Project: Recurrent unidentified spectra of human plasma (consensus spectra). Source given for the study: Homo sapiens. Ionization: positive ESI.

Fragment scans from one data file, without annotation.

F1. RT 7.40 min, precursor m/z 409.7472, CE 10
(172.0968,4)
(215.1390,1)
(400.7419,5)
(401.2428,1)
(409.7471,100)

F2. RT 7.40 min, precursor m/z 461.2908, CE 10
(460.2862,1)
(461.2597,2)
(461.2910,100)

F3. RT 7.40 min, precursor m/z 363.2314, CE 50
(55.0543,3)
(82.0652,6)
(83.0492,3)
(110.0601,6)
(110.0965,7)
(126.0914,6)
(153.1022,46)
(154.0862,100)
(155.0895,7)
(171.1128,11)
(172.0968,8)
(175.1153,8)
(195.1604,6)
(196.1445,22)
(197.1285,19)
(213.1710,5)
(214.1550,4)
(348.2393,5)

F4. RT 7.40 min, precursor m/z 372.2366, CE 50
(62.0601,2)
(82.0652,4)
(110.0601,4)
(110.0965,5)
(126.0914,4)
(144.1019,3)
(153.1023,12)
(154.0862,100)
(155.0895,7)
(171.1128,16)
(172.0968,10)
(184.1206,7)
(196.1445,17)
(197.1285,18)
(214.1550,4)
(239.1867,6)
(257.1973,3)

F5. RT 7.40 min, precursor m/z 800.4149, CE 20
(110.0716,3)
(251.1505,6)
(368.1565,34)
(408.1878,3)
(453.2456,6)
(481.2404,46)
(482.2437,5)
(550.2619,4)
(568.2725,22)
(569.2755,3)
(570.3246,19)
(571.3275,3)
(633.2987,3)
(651.3094,10)
(669.3199,12)
(764.3931,6)
(782.4038,5)
(800.4142,100)

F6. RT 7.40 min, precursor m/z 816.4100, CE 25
(131.0814,14)
(141.0656,13)
(159.0762,13)
(169.0970,23)
(191.1026,14)
(225.1230,14)
(269.1243,19)
(270.1444,22)
(287.1349,20)
(288.1553,100)
(365.1818,43)
(383.1924,38)
(398.2034,12)
(400.2190,17)
(418.2302,12)
(493.2406,15)
(511.2511,19)
(529.2614,12)

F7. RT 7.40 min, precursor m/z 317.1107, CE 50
(55.0542,20)
(56.9648,100)
(84.9597,57)
(85.0283,26)
(98.9753,24)
(102.9701,18)
(116.9858,30)
(120.0807,20)
(134.9964,31)
(141.0546,19)
(146.9965,21)
(158.9274,20)
(176.9382,58)
(192.9106,25)
(194.9489,27)
(204.9330,20)
(210.9211,22)
(256.1159,36)

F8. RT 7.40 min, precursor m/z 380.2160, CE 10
(86.0966,14)
(132.1020,13)
(197.1285,7)
(215.1391,3)
(225.1234,11)
(243.1340,5)
(259.1527,9)
(260.1969,16)
(348.2078,5)
(353.1818,19)
(353.6921,3)
(354.1852,3)
(362.2054,9)
(362.6969,12)
(363.1988,4)
(371.2103,42)
(371.7122,15)
(380.2159,100)

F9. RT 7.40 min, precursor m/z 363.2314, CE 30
(153.1021,10)
(154.0862,88)
(155.0895,6)
(171.1127,27)
(172.0968,38)
(184.1205,5)
(196.1442,8)
(197.1379,6)
(205.1497,5)
(214.1550,5)
(215.1389,13)
(260.1680,17)
(269.1733,77)
(281.6892,18)
(282.1916,5)
(290.6944,100)
(291.1960,29)
(354.2262,11)

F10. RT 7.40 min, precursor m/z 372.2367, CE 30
(154.0862,100)
(155.0895,7)
(171.1128,36)
(172.0968,59)
(184.1206,20)
(189.1234,8)
(196.1444,10)
(197.1285,11)
(206.1433,28)
(214.1550,19)
(215.1389,16)
(257.1972,6)
(269.1734,43)
(278.1784,10)
(290.6942,10)
(299.6995,22)
(342.2022,12)
(367.2336,14)

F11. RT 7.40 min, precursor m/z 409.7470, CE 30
(154.0862,55)
(155.0895,4)
(172.0968,100)
(173.1002,7)
(197.1284,8)
(215.1390,12)
(234.1468,3)
(243.1519,5)
(245.1493,4)
(288.1920,4)
(314.2077,2)
(328.2043,6)
(400.7419,2)

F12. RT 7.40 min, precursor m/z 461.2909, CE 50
(58.0651,33)
(82.0650,3)
(102.0914,37)
(110.0599,3)
(110.0963,3)
(126.0912,3)
(136.0757,3)
(145.0972,2)
(146.0812,6)
(153.1021,6)
(154.0862,100)
(155.0895,7)
(171.1128,11)
(172.0968,21)
(196.1444,7)
(197.1286,11)
(280.1645,4)
(424.2542,3)

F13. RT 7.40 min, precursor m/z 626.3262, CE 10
(148.3640,1)
(626.3257,100)

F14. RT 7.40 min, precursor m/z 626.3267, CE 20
(528.9571,2)
(529.2902,2)
(529.6267,1)
(582.6282,2)
(582.9619,1)
(583.2988,1)
(583.6459,1)
(614.3196,1)
(620.3227,18)
(620.6568,18)
(620.9903,9)
(621.3262,3)
(626.3260,100)

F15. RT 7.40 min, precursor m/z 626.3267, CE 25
(243.1324,5)
(265.1166,6)
(528.9566,16)
(529.2918,10)
(529.6264,5)
(576.6246,9)
(576.9595,7)
(582.6276,9)
(582.9628,9)
(583.3037,8)
(583.6454,5)
(614.3183,9)
(614.6536,10)
(620.3228,66)
(620.6568,58)
(620.9911,30)
(621.3251,10)
(626.3260,100)

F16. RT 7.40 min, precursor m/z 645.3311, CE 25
(576.2841,4)
(576.7866,2)
(625.3181,2)
(625.6527,2)
(629.6527,5)
(629.9862,4)
(630.3216,2)
(633.3088,2)
(633.9851,2)
(635.3269,33)
(635.6610,35)
(635.9953,17)
(636.3296,3)
(639.3271,10)
(639.6586,18)
(639.9919,12)
(640.3247,6)
(645.3304,100)

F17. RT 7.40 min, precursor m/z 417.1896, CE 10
(86.0963,1)
(88.0392,1)
(185.0558,1)
(203.0663,2)
(231.0611,5)
(376.0814,2)
(402.1836,1)
(408.4316,1)
(408.6799,1)
(408.9317,1)
(412.6871,8)
(412.9376,6)
(413.1879,4)
(413.4386,2)
(417.1895,100)

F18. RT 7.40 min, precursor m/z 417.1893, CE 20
(72.0808,18)
(86.0965,70)
(88.0394,82)
(110.0713,50)
(156.0767,31)
(185.0557,100)
(203.0662,71)
(231.0612,59)
(376.0810,23)
(397.9282,41)
(398.1786,29)
(398.8572,30)
(402.1844,18)
(403.9277,17)
(408.4316,31)
(408.6812,29)
(412.6864,29)
(412.9381,25)

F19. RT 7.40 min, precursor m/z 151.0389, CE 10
(128.0194,2)
(141.0547,1)
(151.0390,100)

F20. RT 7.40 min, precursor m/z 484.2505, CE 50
(70.0267,22)
(70.0632,100)
(84.0425,46)
(84.0789,38)
(86.0945,91)
(87.0534,39)
(88.0374,20)
(101.0692,26)
(110.0695,62)
(112.0851,32)
(116.0688,19)
(120.0790,42)
(129.1005,24)
(158.0908,23)
(175.1175,55)
(197.1270,18)
(243.0936,22)
(326.1363,45)

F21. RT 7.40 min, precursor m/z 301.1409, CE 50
(55.0543,26)
(56.9648,84)
(67.0543,31)
(72.0808,54)
(81.0699,67)
(84.0444,100)
(84.9597,59)
(85.0648,20)
(86.0964,61)
(89.0598,21)
(91.0542,27)
(106.0651,34)
(109.0648,38)
(130.0498,40)
(137.0596,19)
(176.9383,33)
(194.9489,19)
(226.8935,33)

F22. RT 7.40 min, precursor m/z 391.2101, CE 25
(71.0855,2)
(149.0233,19)
(154.0861,6)
(167.0337,3)
(171.1125,2)
(172.0967,4)
(197.1284,1)
(215.1394,2)
(297.1521,3)
(305.6652,2)
(317.0652,2)
(327.1862,5)
(327.6880,1)
(360.6834,3)
(373.1994,1)
(382.2049,9)
(382.7058,2)
(391.2102,100)

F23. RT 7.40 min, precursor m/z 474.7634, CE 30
(70.0284,80)
(84.0804,31)
(86.0962,35)
(87.0550,54)
(88.0390,27)
(110.0709,22)
(120.0805,67)
(129.1019,77)
(144.0761,10)
(172.0713,14)
(175.1187,31)
(177.1019,24)
(225.0981,15)
(335.1164,13)
(345.1302,100)
(346.1344,14)
(454.9287,12)
(457.2703,12)

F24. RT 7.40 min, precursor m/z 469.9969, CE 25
(72.0793,5)
(84.0794,5)
(86.0950,25)
(129.1009,21)
(132.1005,8)
(265.1173,4)
(439.2344,5)
(453.9923,5)
(454.2437,6)
(460.9912,10)
(461.2411,17)
(461.4911,9)
(465.4937,87)
(465.7445,100)
(465.9950,49)
(466.2459,19)
(466.4966,5)
(469.9958,8)

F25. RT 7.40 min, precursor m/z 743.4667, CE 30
(154.0862,100)
(171.1128,50)
(172.0969,30)
(197.1284,21)
(214.1551,15)
(215.1390,88)
(232.1657,9)
(275.2081,9)
(341.2178,11)
(342.2020,49)
(359.2285,36)
(367.2338,13)
(384.2602,9)
(385.2443,66)
(402.2710,17)
(512.3077,59)
(529.3346,18)
(743.4667,32)

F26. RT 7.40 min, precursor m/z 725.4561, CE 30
(153.1021,11)
(154.0861,29)
(171.1125,7)
(172.0964,9)
(196.1445,7)
(197.1282,8)
(214.1549,49)
(215.1389,10)
(341.2183,10)
(342.2025,7)
(359.2287,8)
(367.2337,18)
(384.2604,15)
(385.2437,5)
(494.2995,4)
(511.3240,14)
(512.3082,9)
(725.4560,100)

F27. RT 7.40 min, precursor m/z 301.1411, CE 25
(72.0808,43)
(84.0444,38)
(89.0597,73)
(129.0657,28)
(130.0498,52)
(133.0858,53)
(137.0596,48)
(147.0763,22)
(154.0861,25)
(157.1334,34)
(164.9205,26)
(172.0967,50)
(185.1281,26)
(189.0156,46)
(204.9331,27)
(237.9083,54)
(254.8880,29)
(301.1414,100)

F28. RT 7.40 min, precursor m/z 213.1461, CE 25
(55.9341,6)
(84.9595,46)
(89.0595,10)
(90.9031,6)
(90.9475,5)
(102.9701,13)
(120.9806,8)
(131.9296,31)
(131.9741,10)
(143.9967,8)
(149.9402,100)
(149.9608,11)
(149.9846,6)
(167.9509,10)
(167.9715,9)
(169.9329,8)
(173.0007,12)
(213.1464,19)

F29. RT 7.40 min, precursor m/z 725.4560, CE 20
(172.0964,2)
(725.4561,100)

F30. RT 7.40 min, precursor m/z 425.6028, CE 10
(172.0967,38)
(419.9301,100)
(420.2632,64)

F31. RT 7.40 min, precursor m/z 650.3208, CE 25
(597.2979,26)
(597.6307,26)
(611.2966,23)
(611.6304,26)
(613.3604,28)
(613.8605,21)
(621.3012,31)
(621.6340,29)
(626.3517,46)
(626.8510,38)
(640.3159,89)
(640.6500,100)
(640.9841,61)
(641.3184,25)
(644.6498,26)
(644.9819,33)
(645.3185,35)
(650.3190,75)

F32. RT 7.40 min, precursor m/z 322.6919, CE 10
(188.0707,12)
(189.0738,2)
(257.8706,1)
(259.1605,1)
(277.0958,3)
(280.8922,2)
(293.8989,2)
(299.6891,4)
(313.6859,2)
(322.6918,100)

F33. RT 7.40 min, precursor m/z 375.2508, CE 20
(72.0793,1)
(80.9465,2)
(132.9860,1)
(135.0016,1)
(164.9194,1)
(230.9156,1)
(245.9234,3)
(263.9348,1)
(280.9912,1)
(284.8901,1)
(286.9744,1)
(292.9262,2)
(310.8984,1)
(310.9366,1)
(334.1584,1)
(334.9959,1)
(335.1661,2)
(375.2503,100)

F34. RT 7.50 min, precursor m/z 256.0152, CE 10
(239.1491,1)
(256.0151,100)

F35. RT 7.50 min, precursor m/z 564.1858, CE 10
(564.1852,100)

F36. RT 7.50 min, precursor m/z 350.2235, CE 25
(90.9766,4)
(153.1021,6)
(154.0862,66)
(155.0895,5)
(171.1127,89)
(172.0968,48)
(173.1001,4)
(184.1205,77)
(189.1234,17)
(193.1355,4)
(197.1283,4)
(214.1551,5)
(269.1731,100)
(277.1946,5)
(278.1771,12)
(278.1886,12)
(286.1996,8)
(341.2181,16)

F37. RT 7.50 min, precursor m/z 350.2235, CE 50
(70.0652,2)
(82.0652,6)
(99.0678,3)
(100.0756,2)
(110.0601,5)
(110.0964,4)
(111.0440,2)
(126.0914,5)
(153.1022,20)
(154.0862,100)
(155.0895,7)
(171.1127,20)
(172.0968,8)
(175.1154,3)
(184.1206,16)
(196.1445,20)
(197.1285,11)
(214.1551,4)

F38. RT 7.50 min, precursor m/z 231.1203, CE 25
(84.9594,2)
(114.9711,1)
(167.9506,1)
(185.0960,5)
(192.9107,1)
(208.8831,1)
(208.9547,2)
(210.9210,1)
(226.8936,1)
(231.1203,100)

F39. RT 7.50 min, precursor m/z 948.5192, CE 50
(70.0612,32)
(84.0769,84)
(86.0926,26)
(87.0514,12)
(101.0672,18)
(110.0675,69)
(112.0831,13)
(120.0771,94)
(127.0465,17)
(129.0985,100)
(144.0731,27)
(172.0681,39)
(175.1155,20)
(180.1096,14)
(209.1000,22)
(225.0950,39)
(242.1466,12)
(296.1324,25)

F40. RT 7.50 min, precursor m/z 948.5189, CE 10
(948.5178,100)

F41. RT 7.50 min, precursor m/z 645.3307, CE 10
(644.9097,1)
(645.1102,2)
(645.3303,100)
(645.5045,2)
(645.6641,97)

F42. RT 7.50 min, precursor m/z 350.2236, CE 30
(90.9766,2)
(153.1022,11)
(154.0862,100)
(155.0895,8)
(171.1127,73)
(172.0968,44)
(184.1205,100)
(189.1233,9)
(196.1442,9)
(197.1284,7)
(213.1714,4)
(214.1551,9)
(231.1814,4)
(260.1676,5)
(269.1731,73)
(278.1882,4)
(341.2179,7)
(342.2022,2)

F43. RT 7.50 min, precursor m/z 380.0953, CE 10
(116.0699,1)
(204.0623,1)
(261.1593,1)
(338.9690,1)
(339.0861,2)
(357.0964,1)
(380.0949,100)

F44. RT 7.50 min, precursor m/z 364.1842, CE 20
(154.0863,1)
(172.0969,1)
(269.1731,2)
(364.1843,100)

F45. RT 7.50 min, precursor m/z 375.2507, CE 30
(70.0638,1)
(72.0796,4)
(80.9466,4)
(132.9860,2)
(135.0017,3)
(164.9195,2)
(177.0489,2)
(203.9019,1)
(217.9290,2)
(221.9126,1)
(230.9158,3)
(249.1094,2)
(252.9081,1)
(264.9314,2)
(286.9747,2)
(304.9851,1)
(335.1667,1)
(375.2505,100)

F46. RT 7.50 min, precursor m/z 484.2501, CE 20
(225.0968,1)
(476.7465,1)
(476.9983,2)
(477.4968,1)
(479.7471,1)
(479.9956,3)
(480.2455,2)
(480.4960,1)
(484.2490,100)

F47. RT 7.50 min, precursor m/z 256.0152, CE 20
(256.0152,100)
(256.2634,6)

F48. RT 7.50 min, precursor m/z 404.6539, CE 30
(56.0498,28)
(74.0239,30)
(75.0266,18)
(86.0967,9)
(102.0551,8)
(120.0809,100)
(121.0842,7)
(136.0758,38)
(149.0269,14)
(166.0533,66)
(203.1179,7)
(214.0863,36)
(231.1129,7)
(265.1184,15)
(295.1110,13)
(322.1396,8)
(353.1270,7)
(361.1173,6)

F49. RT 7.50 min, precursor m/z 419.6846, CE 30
(71.0858,11)
(74.0603,14)
(85.1014,7)
(86.0967,100)
(149.0235,13)
(171.1381,5)
(305.1413,4)
(310.1294,5)
(319.1160,13)
(326.1244,4)
(332.1241,12)
(341.1293,77)
(363.1426,17)
(375.6578,5)
(388.6662,5)
(397.6712,26)
(398.1726,10)
(419.6846,8)

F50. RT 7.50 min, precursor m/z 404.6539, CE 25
(56.0498,28)
(74.0239,28)
(75.0266,19)
(86.0966,8)
(102.0553,6)
(120.0810,72)
(136.0759,30)
(149.0269,13)
(166.0534,100)
(203.1182,6)
(214.0864,30)
(231.1130,6)
(265.1184,10)
(276.1014,5)
(295.1111,16)
(329.1162,6)
(353.1272,9)
(361.1177,8)

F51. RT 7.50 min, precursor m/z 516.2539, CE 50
(72.0811,26)
(84.0447,32)
(84.0811,64)
(86.0967,18)
(88.0396,70)
(98.0239,11)
(102.0552,13)
(115.0505,11)
(129.1025,100)
(133.0610,63)
(186.1239,22)
(187.1080,13)
(204.1345,22)
(214.1189,11)
(227.0665,11)
(229.1185,9)
(244.0930,12)
(259.0928,10)

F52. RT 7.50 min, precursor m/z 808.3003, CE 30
(101.0713,23)
(120.0811,41)
(136.0760,24)
(166.0535,100)
(186.0874,13)
(203.1183,14)
(214.0865,90)
(231.1130,17)
(276.1014,18)
(295.1112,58)
(329.1166,46)
(349.1509,22)
(359.1715,20)
(361.1176,16)
(423.1696,13)
(480.1915,13)
(496.1857,30)
(514.1965,13)

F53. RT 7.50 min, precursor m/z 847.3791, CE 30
(86.0968,75)
(173.1286,32)
(186.0875,42)
(200.1031,68)
(201.0872,65)
(203.0665,33)
(218.1138,57)
(226.0824,77)
(242.1501,39)
(244.0929,58)
(256.0928,37)
(269.1246,40)
(274.1035,41)
(297.1194,100)
(349.1143,32)
(412.1462,35)
(481.1652,34)
(499.1782,50)

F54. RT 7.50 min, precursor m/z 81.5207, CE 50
(53.0387,13)
(54.0339,8)
(55.0543,3)
(56.9649,100)
(63.9424,11)
(67.0417,12)
(79.0543,3)

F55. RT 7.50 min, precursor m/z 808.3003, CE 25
(101.0713,37)
(120.0811,25)
(166.0535,98)
(214.0865,65)
(295.1113,100)
(329.1168,65)
(349.1508,31)
(359.1716,21)
(361.1178,31)
(386.1379,23)
(423.1698,54)
(480.1914,49)
(496.1860,65)
(497.1684,48)
(514.1966,96)
(615.2595,33)
(643.2552,22)
(744.3022,22)

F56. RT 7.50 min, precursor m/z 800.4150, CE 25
(110.0716,23)
(223.1556,6)
(251.1505,26)
(338.1825,6)
(350.1461,8)
(368.1566,100)
(369.1599,8)
(408.1880,10)
(453.2457,14)
(481.2406,52)
(482.2438,6)
(550.2622,8)
(568.2726,21)
(570.3247,21)
(633.2991,5)
(651.3096,10)
(669.3201,7)
(800.4147,21)

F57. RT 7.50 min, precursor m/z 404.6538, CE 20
(56.0497,19)
(74.0239,13)
(75.0265,11)
(86.0966,4)
(120.0809,24)
(136.0758,11)
(149.0270,7)
(166.0533,100)
(167.0570,4)
(214.0864,14)
(295.1111,11)
(329.1166,7)
(335.1168,4)
(340.6555,3)
(353.1271,6)
(361.1175,4)
(372.6545,11)
(373.1563,4)

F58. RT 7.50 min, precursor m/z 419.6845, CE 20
(57.0699,1)
(71.0858,5)
(85.1014,4)
(86.0966,11)
(127.1481,1)
(149.0235,5)
(171.1380,2)
(266.9585,1)
(341.1293,12)
(363.1424,21)
(364.1447,1)
(388.6660,2)
(397.6713,39)
(398.1727,13)
(398.6740,3)
(410.6791,3)
(411.1797,1)
(419.6844,100)

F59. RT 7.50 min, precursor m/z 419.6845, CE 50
(56.0498,6)
(57.0701,4)
(71.0858,7)
(74.0603,23)
(84.0446,7)
(85.1014,4)
(86.0966,100)
(87.1000,4)
(102.0551,4)
(110.0715,14)
(149.0235,13)
(171.1380,4)
(211.0973,5)
(305.0557,5)
(306.1236,4)
(324.1344,5)
(362.0770,18)
(377.1606,7)

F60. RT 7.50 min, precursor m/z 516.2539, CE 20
(88.0396,28)
(129.1024,43)
(133.0610,36)
(204.1344,48)
(216.0981,8)
(226.0824,12)
(227.0664,21)
(244.0929,100)
(245.0967,8)
(317.2184,17)
(358.1358,26)
(429.2094,8)
(446.2609,12)
(457.2041,19)
(498.7352,9)
(499.2315,7)
(507.7408,14)
(516.2535,30)
